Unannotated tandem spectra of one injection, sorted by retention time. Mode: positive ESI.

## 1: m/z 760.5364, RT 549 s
strong (>30%): 184.0503 760.5367
medium (5-30%): 185.0545 213.9161 507.1654 689.4805 757.5769 758.5740
weak (<5%): 83.0513 147.0890 149.1076 196.0536 205.1397 211.8981 237.0919 262.2393 339.2774 349.1942 377.2184 593.4106 595.4225 598.4836 688.4805 699.4628 711.4033 729.3947 757.5272 758.5098

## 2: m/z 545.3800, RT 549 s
strong (>30%): 545.3784
medium (5-30%): 289.1281 543.4028
weak (<5%): 109.0694 137.0331 159.0550 159.0915 173.1117 183.0958 184.0501 184.8679 203.1598 262.2406 271.1132 290.1440 528.3726 542.3859

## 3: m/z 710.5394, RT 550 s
strong (>30%): 646.5397 710.5380
medium (5-30%): 392.3072 408.3015 647.5430 708.1723
weak (<5%): 184.0503 262.2365 353.1596 353.2000 361.2629 378.2868 381.1953 390.2954 390.3275 393.3063 403.1068 409.3068 432.3344 454.2906 455.2989 648.5457 651.4204 695.5087 707.1703 707.5074 707.5729 708.5197

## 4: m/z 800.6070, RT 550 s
strong (>30%): 184.0504 800.6083
medium (5-30%): 104.0745 132.0732
weak (<5%): 86.0602 105.0382 105.0806 121.0712 124.9702 145.0757 159.0925 161.1080 178.0844 185.0546 334.1553 355.1753 441.2936 518.4866 544.3665 575.4265 613.5499 661.4485 687.4832 783.5828 797.5189 797.6316 798.5251 798.6300

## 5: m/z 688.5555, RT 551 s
strong (>30%): 169.9705 350.2972 368.3064 369.3072 414.2962 432.3061
medium (5-30%): 90.0042 108.0169 147.9890 239.2202 251.0751 297.2641 351.2984 433.3053 518.5040 560.5005 566.5423 578.5157 579.3127 588.5436 606.5423 607.5515 652.5357 670.5436 685.4500 685.5245 686.4642 686.5338

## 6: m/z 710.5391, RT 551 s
strong (>30%): 646.5385 710.5397
medium (5-30%): 353.1623 390.2896 454.2926 647.5435
weak (<5%): 184.0504 262.2402 276.2538 277.2578 354.1657 355.1816 381.1978 391.2949 392.3058 403.1093 408.3008 455.2966 456.2929 464.3345 575.4981 648.5444 695.5178 707.1708 707.4876 708.1718 708.5247 708.5755

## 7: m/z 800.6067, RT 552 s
strong (>30%): 184.0510 800.6092
medium (5-30%): 104.0752 132.0735
weak (<5%): 86.0637 105.0772 124.9719 178.0852 185.0535 186.0573 334.1562 361.2654 371.1747 472.3559 490.3323 544.3588 562.3785 575.4281 576.4225 613.5653 629.4601 738.5515 739.5543 745.4882 797.5424 797.6318 798.5377 798.6288

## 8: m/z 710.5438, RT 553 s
strong (>30%): 276.2543 646.5385 710.5393
medium (5-30%): 259.2256 272.2451 277.2558 294.2649 390.2905 454.2911 530.4931 647.5416
weak (<5%): 179.1194 261.2400 310.2621 338.2899 355.1786 368.3069 391.2910 392.3025 455.2936 531.4955 532.5112 575.4958 648.5506 695.5121 707.1666 708.1728 708.5223

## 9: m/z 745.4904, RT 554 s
strong (>30%): 184.0505 745.4902
medium (5-30%): 489.2430 497.3050
weak (<5%): 86.0612 91.0043 124.9689 145.0228 149.1062 185.0543 239.2183 262.2318 313.2601 320.2415 428.3684 437.1186 469.1105 490.2439 496.3196 498.3137 509.1853 518.4974 546.3895 603.5338 687.4797 742.5353 743.4781 743.6157

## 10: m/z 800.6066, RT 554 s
strong (>30%): 184.0509 800.6077
medium (5-30%): 104.0741 132.0740
weak (<5%): 86.0603 105.0780 124.9709 140.0406 178.0841 185.0542 186.0557 209.0617 334.1574 357.1563 361.2647 408.2383 519.4947 544.3695 545.3798 575.4218 614.5632 659.4772 672.4623 745.4973 797.5135 797.6265 798.5259 798.5952

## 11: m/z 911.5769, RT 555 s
strong (>30%): 911.5764
medium (5-30%): 659.3615
weak (<5%): 184.0526 313.2596 314.2625 415.1641 515.2598 516.2653 518.3472 527.2930 655.3333 656.3369 660.3629 661.3698 749.5209

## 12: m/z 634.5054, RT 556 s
strong (>30%): 109.0332 149.0699 159.0907 175.0887 187.0896 203.0873 269.1744 297.1697 315.1822 575.4250
medium (5-30%): 123.0498 133.0726 143.0578 145.0737 147.0542 147.0900 151.0850 157.0745 159.0549 161.0705 173.1089 211.1293 215.1235 251.1606 279.1572 298.1740 631.4570 632.4581

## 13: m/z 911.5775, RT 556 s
strong (>30%): 911.5767
medium (5-30%): 415.1702 471.2332 518.3480 527.2966 563.2283 581.2359 659.3647 675.3528 731.4183
weak (<5%): 104.0744 184.0493 259.1512 314.0886 419.2446 515.2593 519.3547 536.3511 593.4185 611.4231 613.4313 619.2859 637.2974 655.3375 687.4837 693.3607 749.5097 909.6142

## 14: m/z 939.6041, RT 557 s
strong (>30%): 939.6021
weak (<5%): 371.1684 416.1731 471.2328 528.3015 627.2086 661.4094 937.5947

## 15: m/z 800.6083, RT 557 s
strong (>30%): 184.0506 800.6075
medium (5-30%): 104.0744 132.0733
weak (<5%): 86.0602 124.9666 133.0771 178.0835 185.0519 275.2225 321.3052 334.1517 361.2664 415.1666 471.2315 527.2993 544.3654 563.2271 575.4315 576.4321 620.5555 687.4802 797.5319 797.6099 798.5228 798.5623 798.6053 798.6404

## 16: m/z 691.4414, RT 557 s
strong (>30%): 251.0749 688.4809 691.4420
medium (5-30%): 108.0161 205.0648 233.0630 269.0883 350.2954 351.2988 352.3091 414.2952 519.2879 566.5539 579.3126 628.4593 631.4193 632.4428 687.4852 689.4849
weak (<5%): 187.0524 252.0770 270.0900 325.1564 368.3080 415.1689 567.5508 576.3573 629.4489

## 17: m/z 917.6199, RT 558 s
strong (>30%): 415.1685 471.2329 527.2976 581.2366
medium (5-30%): 163.0859 219.1548 259.1539 416.1718 472.2360 518.3472 528.3012 529.3032 563.2263 564.2283 582.2397 583.3644 619.2888 620.2941 625.2222 637.3007 638.3044 675.3521 676.3556 693.3641 731.4203 732.4219 914.6145 915.6135

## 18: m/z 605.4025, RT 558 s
strong (>30%): 605.4019
medium (5-30%): 207.0454 225.0575 433.2503 493.2746 545.3806 546.3816
weak (<5%): 159.0899 161.0341 179.0462 189.0322 197.0614 208.0454 226.0599 238.1997 302.2038 321.1186 351.1467 355.2132 381.1421 434.2554 463.2709 489.3145 494.2786 495.2815 547.3833 602.4392 603.4449

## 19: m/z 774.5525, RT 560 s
strong (>30%): 774.5531
medium (5-30%): 184.0504
weak (<5%): 185.0542 346.2625 494.3102 594.4820 612.4954 613.5004 771.5066 771.5657 772.5031

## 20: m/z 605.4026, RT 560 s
strong (>30%): 225.0571 605.4025
medium (5-30%): 179.0469 207.0450 226.0603 433.2500 493.2698 545.3801 546.3860 602.4418 603.4435
weak (<5%): 133.0359 161.0336 171.0939 189.0327 197.0583 208.0488 227.0680 281.1264 299.1357 321.1184 322.1230 355.2125 434.2516 489.3172 490.3128 494.2822 547.3893

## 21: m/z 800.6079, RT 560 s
strong (>30%): 184.0510 800.6076
medium (5-30%): 104.0745 132.0730 185.0543
weak (<5%): 81.0337 86.0613 105.0814 124.9722 133.0754 186.0560 257.2106 258.1692 280.2466 371.1739 394.3210 472.3644 473.3618 544.3611 545.3597 572.4926 575.4257 613.5483 614.5633 797.5238 797.6321 798.5331 798.6359

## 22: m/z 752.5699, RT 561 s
strong (>30%): 257.2104 274.2381 275.2235 280.2491 376.3115 554.4910 555.4928 572.5023
medium (5-30%): 81.0342 95.0513 105.0387 109.0688 123.0883 131.0588 145.0742 159.0908 175.1251 179.1560 184.0501 263.2222 281.2525 292.2516 394.3249 524.4803 536.4814 556.5026 573.5052 750.5493

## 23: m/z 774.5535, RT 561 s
strong (>30%): 184.0511 774.5532
weak (<5%): 83.0487 86.0607 185.0539 186.0576 291.1916 295.0990 299.2234 329.2347 346.2603 347.2524 495.3086 500.4987 508.3396 518.4915 605.3997 606.4241 612.5041 613.5050 688.4974 771.4969 771.5856 771.6165 772.5035

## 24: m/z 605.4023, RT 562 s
strong (>30%): 225.0569 602.4406 605.4020
medium (5-30%): 179.0474 207.0448 433.2495 490.3101 493.2721 545.3791 546.3824 603.4438
weak (<5%): 161.0331 189.0351 197.0618 208.0453 226.0605 281.1268 299.1359 355.2153 356.2133 381.1470 434.2544 489.3104 491.3147 494.2782 495.2753 547.3887 603.2235

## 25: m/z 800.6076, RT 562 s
strong (>30%): 184.0508 800.6082
medium (5-30%): 104.0745 132.0744
weak (<5%): 105.0780 124.9702 178.0862 185.0561 186.0577 257.2050 283.0055 331.2534 341.2011 371.1750 413.2789 428.3659 518.4894 544.3676 575.4382 613.5568 614.5692 633.4310 687.4819 796.6244 797.5195 797.6290 798.5364 798.6353

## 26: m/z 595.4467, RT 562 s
strong (>30%): 595.4506
medium (5-30%): 339.1811 341.1979 593.4189
weak (<5%): 84.0455 105.0366 135.0890 159.0902 161.0709 173.1100 179.0815 219.0766 264.1073 277.1602 281.1357 313.1871 314.1899 337.1680 338.1963 340.1845 342.2014 343.2166 357.1939 381.2265 537.3901 538.3890 592.4382 592.6746

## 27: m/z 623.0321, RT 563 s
strong (>30%): 477.9851 540.0035 623.0317
medium (5-30%): 331.9417 351.9497 393.9640 413.9695 415.9645 455.9822 457.9785 475.9898 541.0067 558.0157
weak (<5%): 269.9219 287.9329 289.9305 353.9461 373.9580 395.9588

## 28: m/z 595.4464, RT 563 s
strong (>30%): 595.4480
medium (5-30%): 339.1817 341.1968 593.4200
weak (<5%): 84.0455 121.0700 145.0746 149.0689 163.0477 171.0918 199.1295 219.0792 255.1427 264.1068 297.1729 310.2967 313.1875 314.1919 337.1666 338.1710 340.1833 342.2005 343.2117 357.1922 523.3618 537.3878 592.4250 592.6805

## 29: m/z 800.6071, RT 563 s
strong (>30%): 184.0509 800.6076
medium (5-30%): 104.0742 132.0729
weak (<5%): 86.0620 105.0780 124.9706 133.0740 158.9383 161.1072 178.0872 185.0536 186.0551 226.9330 283.0037 472.3530 497.3945 498.3997 518.4922 544.3613 613.5488 614.5451 687.4844 796.6171 797.5357 797.6359 798.5280 798.6273

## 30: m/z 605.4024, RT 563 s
strong (>30%): 602.4379 603.4439 605.4034
medium (5-30%): 207.0459 225.0575 353.1651 353.1951 490.3109 491.3132 493.2736 545.3800 546.3836
weak (<5%): 109.0688 135.0849 147.0914 159.0917 173.1082 179.0470 184.8675 199.1287 226.0611 317.1620 351.1801 355.2112 433.2487 434.2559 494.2766 573.4091

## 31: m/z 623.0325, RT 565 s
strong (>30%): 540.0036 623.0320
medium (5-30%): 331.9422 393.9619 413.9699 415.9648 455.9822 475.9910 477.9839 541.0072 558.0165
weak (<5%): 289.9285 351.9479 457.9781

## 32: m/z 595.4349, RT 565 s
strong (>30%): 595.4355
medium (5-30%): 339.1824 340.1873 341.1982 505.3109 593.4158
weak (<5%): 84.0467 121.0704 124.0574 145.0760 147.0892 171.0952 201.0696 219.0774 289.1284 297.1725 305.1221 313.1893 337.1646 342.2064 343.2155 357.1927 506.3112 561.3811 562.3784 592.4108 592.6727 593.4927

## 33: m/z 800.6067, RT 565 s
strong (>30%): 184.0511 800.6071
medium (5-30%): 104.0746 132.0735 185.0538
weak (<5%): 86.0604 105.0793 138.0638 178.0836 186.0547 283.0073 290.2331 325.2022 327.2162 448.3726 472.3494 495.2860 497.3886 540.4727 544.3544 575.4258 613.5527 614.5638 796.6396 797.5258 797.6269 798.5359 798.6357

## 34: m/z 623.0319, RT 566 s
strong (>30%): 477.9843 540.0035 623.0317
medium (5-30%): 289.9294 331.9425 351.9506 393.9627 413.9698 415.9665 455.9828 457.9778 475.9889 541.0057 558.0148
weak (<5%): 269.9212 290.9143 329.9458 333.9370 353.9464 369.1952 371.2100

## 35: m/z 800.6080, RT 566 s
strong (>30%): 184.0505 800.6082
medium (5-30%): 104.0741 132.0736 185.0533
weak (<5%): 86.0604 105.0788 124.9689 133.0777 158.9400 178.0834 186.0560 226.9311 283.0041 291.2316 325.1999 472.3635 538.5249 540.4708 544.3586 613.5597 614.5651 738.5455 796.6214 797.5256 797.6318 798.5281 798.6250

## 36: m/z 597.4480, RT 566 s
strong (>30%): 597.4478
medium (5-30%): 339.1830 341.1979 342.2007 595.4327
weak (<5%): 131.0574 145.0774 157.0778 159.0561 159.0913 163.0500 163.0899 173.1068 177.0687 189.0668 306.1230 313.1845 339.2927 340.1852 343.2119 344.2168 488.2964 505.3101 506.3143 507.3146 562.3708 594.4185 595.5504

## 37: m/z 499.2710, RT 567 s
strong (>30%): 109.0326 181.0274 497.3887 499.2693
medium (5-30%): 81.0342 93.0343 97.0306 110.0371 121.0709 137.0290 153.0279 182.0293 184.8673 199.0390 255.1073 285.8041
weak (<5%): 185.1114 263.1037 390.2509 455.3098

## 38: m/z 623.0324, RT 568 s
strong (>30%): 540.0037 623.0322
medium (5-30%): 289.9298 331.9427 351.9509 353.9459 371.2105 393.9626 413.9699 415.9652 455.9826 457.9772 475.9890 477.9852 541.0067 558.0154
weak (<5%): 269.9227 287.9319 311.9334 333.9399 373.9548 395.9611 478.9856

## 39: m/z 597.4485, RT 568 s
strong (>30%): 597.4482
medium (5-30%): 341.1981 342.2010 343.2132 595.4334
weak (<5%): 105.0385 107.0541 133.0712 145.0737 163.0480 319.2106 339.1830 340.1857 344.2199 594.4186

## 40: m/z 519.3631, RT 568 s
strong (>30%): 517.3832 519.3630
medium (5-30%): 407.2326 408.2358
weak (<5%): 123.0903 237.1266 238.1346 261.1662 262.2375 277.0880 280.2511 295.1036 309.0899 365.1545 409.2467 463.3011 475.3365 500.4757 501.4801 516.3657 516.4081

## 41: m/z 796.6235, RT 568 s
strong (>30%): 184.0507
medium (5-30%): 104.0747 185.0544 796.6226
weak (<5%): 86.0606 124.9708 132.0744 186.0578 794.6169

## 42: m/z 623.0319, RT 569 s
strong (>30%): 477.9853 540.0041 623.0326
medium (5-30%): 331.9443 351.9495 369.1949 393.9629 413.9706 415.9653 455.9823 475.9886 541.0071 558.0145
weak (<5%): 289.9305 290.9144 291.9261 311.9358 333.9385 373.9548 457.9769 478.9853 559.0219

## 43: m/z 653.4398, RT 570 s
strong (>30%): 337.1674 397.1911 653.4398
medium (5-30%): 338.1698 398.1943 399.2039 514.4956 532.5047 593.4158 594.4209
weak (<5%): 133.0731 175.0880 207.0807 269.1734 276.2535 293.1739 294.1773 334.3008 339.1789 353.2000 355.1772 518.4922 533.5140 595.4326 597.4433 650.5356 651.4460 651.5385

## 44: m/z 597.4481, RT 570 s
strong (>30%): 339.1819 341.1980 595.4313 597.4474
medium (5-30%): 340.1870 342.2018 343.2154
weak (<5%): 97.0316 133.0739 159.0918 219.0780 237.0575 239.1630 284.8011 317.1964 319.2178 323.1861 325.2001 326.2053 327.2207 337.1699 338.1740 344.2193 551.4406 577.4236 580.5679 594.4186 594.4863

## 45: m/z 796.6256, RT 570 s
strong (>30%): 184.0512
medium (5-30%): 104.0743 185.0546 796.6245
weak (<5%): 86.0606 124.9709 132.0735 186.0565 613.5501

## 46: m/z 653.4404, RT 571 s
strong (>30%): 337.1668 397.1906 653.4399
medium (5-30%): 293.1727 338.1701 398.1941 399.2004 593.4179 594.4203
weak (<5%): 84.9924 133.0731 161.0711 163.0517 175.0875 207.0805 276.2533 294.1769 297.1700 334.2994 339.1770 353.1974 355.1794 400.2105 514.4938 532.5059 595.4249 650.5399 651.4721

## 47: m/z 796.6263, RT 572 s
strong (>30%): 184.0508
medium (5-30%): 185.0542 796.6226
weak (<5%): 104.0749 124.9707 132.0729 520.1687 794.6052

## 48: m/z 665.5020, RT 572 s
strong (>30%): 147.9869 352.3106 538.5166 540.4729 541.4746 558.4834 559.4913 665.4990
medium (5-30%): 93.0360 108.0161 129.9732 158.9394 175.1243 199.1286 284.8003 300.2775 353.3143 416.3126 539.5176 542.4866 543.4913 560.4951 596.4334 597.4426 622.0324 662.4673 663.4359 663.4686

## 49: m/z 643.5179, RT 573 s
strong (>30%): 262.2371 500.4787 501.4835 518.4901 519.4933
medium (5-30%): 263.2410 264.2527 280.2500 281.2533 339.1824 341.1972 355.1780 502.4914 520.5022 640.4493 641.4316
weak (<5%): 97.0681 109.0685 119.0547 133.0728 245.2091 256.2482 325.2007 334.2990 503.4969 521.5038 522.5186 625.5081

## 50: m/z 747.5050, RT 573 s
strong (>30%): 747.5046
medium (5-30%): 184.0503 491.2576 497.3041
weak (<5%): 97.0680 185.0546 203.0323 239.2209 243.0653 276.2532 313.2611 314.2671 353.2941 475.3197 492.2610 493.2713 495.2926 498.3123 499.3147 603.5317 611.4507 687.4807 690.5082 744.4774 744.5247 744.5890 745.4804 745.5922

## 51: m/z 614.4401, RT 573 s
strong (>30%): 357.1956 612.5215 614.4404
medium (5-30%): 84.9939 297.1929 355.1781 358.1982 359.2097 390.1806 502.3100 503.3099 611.4296 612.4343
weak (<5%): 95.0532 133.0716 144.0746 161.1083 177.1405 195.1520 269.1634 298.1973 325.1986 339.1835 355.2122 360.2139 361.2277 553.4258 555.4045

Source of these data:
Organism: Sarcophyton glaucum
Instrument: maXis
Preparation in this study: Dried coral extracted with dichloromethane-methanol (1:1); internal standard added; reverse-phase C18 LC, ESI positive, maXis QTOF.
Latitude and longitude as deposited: 7.18 N, 134.36 E
Method: C18 reverse phase, ESI positive, maXis
Genotype: clade F
Material: soft coral tissue, dried
Extract: dichloromethane-methanol (1:1)
Title: Sarcophyton coral samples from Palau
